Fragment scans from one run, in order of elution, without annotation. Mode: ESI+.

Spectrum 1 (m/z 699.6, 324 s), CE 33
>50% | 537.5
15-50% | 538.5
4-15% | 365.3
<4% | 347.3, 421.4

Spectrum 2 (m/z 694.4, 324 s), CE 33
>50% | 353.4, 497.5
15-50% | 335.4, 496.9, 514.5, 515.3, 659.5, 663.4
4-15% | 243.2, 261.3, 317.4, 387.3, 479.5, 557.2, 625.3, 647.4, 675.9, 677.0
<4% | 329.5, 405.3, 421.1, 463.7, 519.6, 521.6, 549.7, 619.6, 624.6, 650.2

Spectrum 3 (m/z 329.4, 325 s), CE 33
>50% | 311.4
15-50% | 312.5
<4% | 176.0

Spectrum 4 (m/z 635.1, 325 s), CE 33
>50% | 616.7
15-50% | 329.3, 617.7
4-15% | 335.3, 336.5, 337.5, 338.5, 598.8, 599.8, 615.7, 618.8
<4% | 243.5, 262.3, 334.4, 339.4, 340.4, 492.6, 518.6, 524.7, 598.1

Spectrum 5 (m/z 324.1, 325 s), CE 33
>50% | 305.4, 306.4
15-50% | 99.9, 291.5, 307.4
4-15% | 112.9, 186.9, 221.1, 225.5, 239.1, 244.4, 249.3, 250.6, 261.4, 262.3, 271.2, 277.1, 278.4, 279.2, 280.3, 286.4, 287.4, 288.4, 289.3, 290.8, 292.3, 304.6, 308.5

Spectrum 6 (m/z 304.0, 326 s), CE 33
>50% | 286.8
15-50% | 199.1
<4% | 111.0, 271.3, 285.3

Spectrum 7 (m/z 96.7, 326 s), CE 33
>50% | 95.9
15-50% | 96.9

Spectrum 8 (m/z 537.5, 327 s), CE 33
>50% | 203.1, 259.1, 375.3, 518.9
15-50% | 185.0, 260.1, 281.2, 376.4, 429.5, 503.1, 504.3, 519.8
4-15% | 186.1, 204.1, 271.1, 282.4, 298.4, 299.0, 319.8, 320.9, 321.6, 357.5, 377.4, 465.5, 469.4, 481.5, 505.5, 520.5

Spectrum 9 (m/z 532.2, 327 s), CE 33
>50% | 353.3, 497.4
15-50% | 335.4
4-15% | 243.2, 261.3, 515.2
<4% | 229.4, 279.2, 317.3, 405.4, 461.6, 479.4

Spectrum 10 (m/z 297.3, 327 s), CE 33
>50% | 279.2
15-50% | 183.1

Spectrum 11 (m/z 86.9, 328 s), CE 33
>50% | 86.8
<4% | 55.0, 57.0, 59.0, 68.9

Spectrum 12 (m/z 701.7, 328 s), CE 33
>50% | 539.5, 683.5
15-50% | 540.5, 684.5
4-15% | 365.4
<4% | 347.3, 421.3, 430.3

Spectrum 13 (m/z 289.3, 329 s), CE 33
>50% | 271.3
15-50% | 231.2
4-15% | 133.0, 135.2, 161.1, 201.3, 215.3, 229.2, 233.2, 245.3
<4% | 95.0, 109.0, 111.0, 119.0, 123.1, 147.2, 149.0, 163.2, 165.1, 173.1, 175.2, 177.0, 179.1, 187.2, 189.1, 203.3, 205.3, 261.2

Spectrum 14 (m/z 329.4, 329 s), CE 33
>50% | 311.4
15-50% | 310.2, 312.4
4-15% | 227.1, 282.5
<4% | 127.1, 187.3, 218.9, 259.1, 269.4, 270.4, 271.7, 273.6

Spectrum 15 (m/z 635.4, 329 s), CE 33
>50% | 329.4

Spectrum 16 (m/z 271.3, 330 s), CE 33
>50% | 201.2, 215.2
15-50% | 119.0, 121.0, 133.1, 147.0, 149.0, 159.1, 161.1, 163.2, 173.1, 175.2, 187.2, 189.1, 229.2
4-15% | 95.0, 105.0, 108.9, 123.1, 135.0, 137.1, 145.0, 177.1, 216.2, 228.3, 243.3, 244.4, 253.1

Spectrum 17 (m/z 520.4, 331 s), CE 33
>50% | 184.1, 502.5
4-15% | 503.5
<4% | 185.2

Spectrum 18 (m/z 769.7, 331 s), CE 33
>50% | 491.5
15-50% | 492.5, 519.5
4-15% | 520.5

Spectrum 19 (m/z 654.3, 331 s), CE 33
>50% | 637.4

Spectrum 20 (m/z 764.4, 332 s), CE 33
>50% | 585.7
15-50% | 567.7
4-15% | 335.4, 729.6
<4% | 305.4, 307.4, 309.5, 333.5, 337.5, 461.7, 475.5, 487.6, 493.7, 501.6, 511.6, 515.6, 519.5, 529.7, 711.6, 733.7

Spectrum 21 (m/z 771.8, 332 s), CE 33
>50% | 491.4, 492.5
15-50% | 519.5, 520.5
4-15% | 493.4, 521.6
<4% | 494.5

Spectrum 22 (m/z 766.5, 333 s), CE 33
>50% | 585.6
15-50% | 586.6
4-15% | 335.4, 567.7, 568.7, 729.5
<4% | 305.4, 307.2, 309.3, 333.4, 336.4, 337.3, 461.3, 475.6, 476.6, 489.5, 493.6, 494.6, 501.6, 511.7, 515.6, 730.6, 747.5

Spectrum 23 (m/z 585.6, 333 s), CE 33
>50% | 493.6, 567.6
15-50% | 475.4, 511.5, 568.8
4-15% | 213.3, 309.3, 333.4, 335.4, 337.5, 341.5, 355.3, 409.4, 447.5, 461.7, 473.5, 476.6, 487.6, 489.7, 494.7, 501.6, 512.7, 515.6, 529.6, 549.6, 566.7
<4% | 241.0, 429.4

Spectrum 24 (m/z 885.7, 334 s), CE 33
>50% | 547.5, 607.4
15-50% | 608.4
4-15% | 548.5, 579.6, 857.8, 858.9
<4% | 575.5, 576.7, 580.6

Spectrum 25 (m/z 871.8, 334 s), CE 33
>50% | 533.4, 593.5
15-50% | 534.5, 592.6, 594.5
<4% | 561.5, 811.8

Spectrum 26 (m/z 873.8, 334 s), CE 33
>50% | 593.5
15-50% | 533.6, 534.5, 592.6, 594.5
4-15% | 595.5
<4% | 535.5, 561.5

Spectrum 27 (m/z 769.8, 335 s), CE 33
>50% | 491.5
15-50% | 492.4, 519.6
4-15% | 520.6

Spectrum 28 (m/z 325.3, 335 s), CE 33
>50% | 306.5, 307.4
15-50% | 100.0, 293.2
4-15% | 113.1, 128.2, 155.4, 186.2, 191.9, 218.4, 220.8, 241.3, 244.3, 247.2, 256.0, 256.9, 258.7, 269.4, 278.3, 279.1, 280.4, 287.5, 288.3, 289.2, 292.2, 295.4, 309.5, 310.5

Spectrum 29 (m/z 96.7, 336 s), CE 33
>50% | 95.8
4-15% | 96.9

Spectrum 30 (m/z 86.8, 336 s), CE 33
>50% | 86.9
4-15% | 86.1

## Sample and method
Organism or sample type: Nicotiana tabacum
Sample: method: LC-MS positive ion mode, Thermo LTQ; material: leaf; strain: White Burley
Data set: M-CMV infected Nicotiana tabacum
